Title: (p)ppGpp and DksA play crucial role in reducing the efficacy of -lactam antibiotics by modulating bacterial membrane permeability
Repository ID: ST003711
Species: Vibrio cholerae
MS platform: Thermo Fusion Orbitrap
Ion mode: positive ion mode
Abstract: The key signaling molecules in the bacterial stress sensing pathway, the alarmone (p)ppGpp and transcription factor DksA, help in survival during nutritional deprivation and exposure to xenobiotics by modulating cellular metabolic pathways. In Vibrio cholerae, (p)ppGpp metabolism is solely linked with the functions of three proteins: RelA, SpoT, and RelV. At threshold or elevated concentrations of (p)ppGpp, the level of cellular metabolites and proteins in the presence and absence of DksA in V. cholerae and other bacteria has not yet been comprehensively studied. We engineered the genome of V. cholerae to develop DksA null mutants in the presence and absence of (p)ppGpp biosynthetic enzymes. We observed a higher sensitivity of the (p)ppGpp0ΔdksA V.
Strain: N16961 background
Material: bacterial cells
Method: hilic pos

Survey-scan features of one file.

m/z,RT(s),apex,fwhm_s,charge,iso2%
452.3220,1087,6.5e3,328,-,-
185.1536,1089,1.2e4,314,-,-
151.1118,1089,8.9e3,225,-,-
234.2428,1091,2.1e4,172,-,-
140.1152,1091,1.7e4,193,-,-
83.0857,1091,9.2e3,504,-,-
368.8621,1091,6.9e3,71,-,-
129.0911,1093,7.7e3,186,-,-
448.1166,1093,6.6e3,55,-,-
287.2217,1094,7.8e4,376,-,-
136.0758,1094,1.4e4,96,-,-
87.0442,1094,7.4e3,389,-,-
107.0856,1094,6.0e3,106,-,-
135.1169,1094,5.8e3,55,-,-
107.0704,1096,2.3e4,740,-,-
143.1067,1096,1.7e4,206,-,-
163.0390,1096,7.3e3,236,-,-
199.1693,1098,8.3e4,357,-,-
139.0754,1098,1.8e4,355,-,-
177.0071,1098,1.7e4,208,-,-
371.1013,1098,1.3e4,162,-,-
127.0754,1098,9.4e3,206,-,-
127.1118,1098,8.7e3,185,-,-
95.0605,1098,8.5e3,57,-,-
79.0214,1100,6.8e4,165,-,-
124.0394,1100,5.3e4,712,-,-
305.2516,1100,2.2e4,286,-,-
152.1282,1100,1.8e4,286,-,-
195.1227,1100,1.6e4,9,-,-
141.0053,1100,6.4e3,35,-,-
467.1409,1100,6.2e3,55,-,-
171.1380,1101,2.1e4,192,-,-
213.1849,1101,1.1e4,215,-,-
109.1013,1101,9.8e3,126,-,-
217.1799,1101,6.2e3,18,-,-
214.8500,1101,5.8e3,43,-,-
81.0700,1103,1.6e4,224,-,-
276.2534,1103,8.1e3,21,-,-
143.0816,1103,6.2e3,121,-,-
111.1169,1105,2.5e4,326,-,-
71.0857,1105,1.6e4,762,-,-
118.0686,1105,1.0e4,232,-,-
144.0656,1105,7.7e3,252,-,-
207.1744,1107,1.2e4,170,-,-
75.0918,1107,1.0e4,112,-,-
348.3110,1107,5.8e3,43,-,-
306.2639,1107,5.7e3,75,-,-
153.1274,1110,2.7e4,245,-,-
429.0890,1110,9.6e3,115,-,-
297.2402,1110,6.0e3,35,-,-
85.1013,1112,2.8e4,754,-,-
115.0755,1112,1.4e4,453,-,-
215.1642,1112,1.2e4,222,-,-
183.1380,1112,6.8e3,188,-,-
184.0455,1114,3.3e4,307,-,-
109.0761,1114,2.5e4,259,-,-
158.9965,1114,1.4e4,231,-,-
98.0602,1114,5.8e3,23,-,-
158.0125,1116,6.3e4,108,-,-
137.1325,1116,5.3e4,216,1,-
136.0216,1116,4.5e4,430,-,-
219.1744,1116,9.3e3,181,-,-
138.0550,1117,6.9e3,80,-,-
447.1166,1119,2.4e4,227,-,-
483.0760,1119,1.7e4,376,-,-
195.1228,1119,1.3e4,21,-,-
73.0650,1119,1.3e4,201,-,-
280.9498,1119,6.5e3,60,-,-
235.1904,1119,5.7e3,32,-,-
101.0598,1121,2.4e4,531,-,-
288.2250,1121,1.5e4,279,-,-
138.9195,1121,9.0e3,92,-,-
290.2771,1121,7.1e3,511,-,-
123.0846,1121,6.8e3,334,-,-
141.0659,1121,6.7e3,135,-,-
289.1412,1121,6.0e3,46,-,-
174.1125,1123,7.3e3,151,-,-
328.7356,1123,5.9e3,135,-,-
133.0860,1125,1.7e4,232,-,-
169.1223,1125,1.1e4,229,-,-
153.0910,1125,7.4e3,145,-,-
241.2162,1126,1.0e4,291,-,-
116.1071,1126,6.2e3,169,-,-
180.1594,1128,1.5e4,584,-,-
118.0944,1128,8.5e3,717,-,-
181.1223,1128,7.4e3,255,-,-
164.0917,1128,6.3e3,34,-,-
255.2431,1128,6.1e3,105,-,-
195.1228,1130,1.1e4,11,-,-
276.2534,1130,7.4e3,25,-,-
484.6528,1130,5.9e3,51,-,-
128.1071,1130,5.8e3,71,-,-
116.0707,1132,2.2e4,683,-,-
86.0602,1132,1.2e4,243,-,-
263.2494,1132,1.0e4,121,-,-
372.3191,1132,6.3e3,105,-,-
131.1180,1133,1.6e4,769,-,-
132.0656,1133,1.1e4,305,-,-
144.1020,1133,7.3e3,289,-,-
334.3034,1133,6.1e3,165,-,-
203.2230,1135,7.7e4,259,-,-
386.6939,1135,6.2e3,30,-,-
332.8111,1135,6.0e3,37,-,-
163.1329,1137,9.8e4,746,-,-
200.1281,1137,8.0e3,399,-,-
176.0929,1137,6.5e3,18,-,-
151.0965,1139,2.1e4,747,-,-
195.1228,1140,1.4e4,12,-,-
209.1536,1140,7.9e3,371,-,-
366.7307,1140,6.1e3,9,-,-
141.0911,1146,1.0e4,241,-,-
217.1799,1146,6.6e3,37,-,-
355.0115,1146,6.5e3,34,-,-
75.0554,1149,1.2e4,371,-,-
269.2112,1149,9.0e3,541,-,-
101.0711,1149,6.1e3,39,-,-
283.2247,1149,6.0e3,66,-,-
176.0931,1151,8.1e3,16,-,-
126.0914,1151,6.0e3,98,-,-
145.0972,1151,5.9e3,177,-,-
131.0816,1153,2.4e4,737,-,-
195.1228,1153,1.5e4,11,-,-
194.1176,1156,5.4e4,762,-,-
271.2268,1156,1.3e4,326,-,-
234.1336,1156,1.2e4,318,-,-
142.0863,1156,6.4e3,80,-,-
286.7765,1156,6.1e3,59,-,-
123.0554,1158,5.6e4,717,1,-
297.2173,1158,2.9e4,596,-,-
272.2221,1158,1.2e4,11,-,-
218.9432,1158,5.7e3,12,-,-
104.0707,1160,1.3e4,490,-,-
168.1231,1160,6.6e3,74,-,-
211.1693,1160,6.3e3,208,-,-
170.1176,1160,6.1e3,169,-,-
374.8272,1160,6.0e3,32,-,-
177.1121,1160,5.9e3,16,-,-
185.1172,1162,7.2e3,197,-,-
306.2640,1162,5.7e3,12,-,-
299.2581,1164,2.4e4,9,-,-
375.0794,1164,1.5e4,5,-,-
295.2269,1164,9.7e3,9,-,-
416.2678,1164,9.0e3,7,-,-
460.2940,1164,8.8e3,9,-,-
106.0652,1164,5.7e3,20,-,-
389.0950,1165,3.9e4,9,-,-
297.2418,1165,1.0e4,27,-,-
344.2264,1165,9.2e3,9,-,-
386.6940,1165,6.0e3,14,-,-
268.1041,1165,5.8e3,62,-,-
403.1107,1167,3.4e4,9,-,-
463.0276,1167,1.5e4,7,-,-
195.1229,1167,1.3e4,36,-,-
387.1368,1167,1.2e4,9,-,-
125.0710,1167,1.1e4,169,-,-
417.1263,1167,1.0e4,7,-,-
537.1659,1167,6.2e3,21,-,-
247.2268,1169,2.3e4,749,-,-
306.2429,1169,8.0e3,51,-,-
332.1623,1171,5.1e4,12,1,-
166.0863,1171,1.7e4,722,-,-
111.0666,1171,8.5e3,48,-,-
177.0547,1171,7.7e3,225,-,-
276.1958,1172,9.8e4,12,1,-
818.3593,1172,2.8e4,9,-,-
226.1802,1172,1.5e4,34,-,-
490.2648,1172,8.8e3,18,-,-
173.0823,1172,7.7e3,21,-,-
315.2531,1172,6.8e3,202,-,-
332.2796,1172,6.7e3,18,-,-
320.8401,1172,6.5e3,156,-,-
213.1485,1172,6.4e3,44,-,-
484.2542,1174,7.5e4,9,1,-
702.5363,1174,5.9e4,7,1,-
644.4944,1174,5.2e4,9,1,-
688.5206,1174,4.3e4,9,-,-
746.5625,1174,3.7e4,7,-,-
329.0052,1174,2.5e4,14,-,-
732.5467,1174,2.5e4,7,-,-
528.4107,1174,2.5e4,7,-,-
327.0082,1174,2.5e4,16,-,-
790.5887,1174,2.3e4,11,-,-
484.3845,1174,2.1e4,9,-,-
228.1958,1174,2.0e4,12,-,-
616.4633,1174,1.9e4,9,-,-
194.1539,1174,1.8e4,18,-,-
440.3582,1174,1.7e4,9,-,-
396.3320,1174,1.5e4,7,-,-
267.1720,1174,1.4e4,7,-,-
660.4897,1174,1.4e4,7,-,-
212.1645,1174,1.2e4,18,-,-
505.1835,1174,1.1e4,9,-,-
330.2641,1174,1.1e4,11,-,-
331.0024,1174,8.1e3,11,-,-
314.2690,1174,6.6e3,16,-,-
262.1915,1174,6.4e3,11,-,-
496.4209,1176,8.8e4,11,1,-
512.4158,1176,8.5e4,9,1,-
658.5100,1176,7.7e4,9,1,-
556.4420,1176,7.6e4,7,1,-
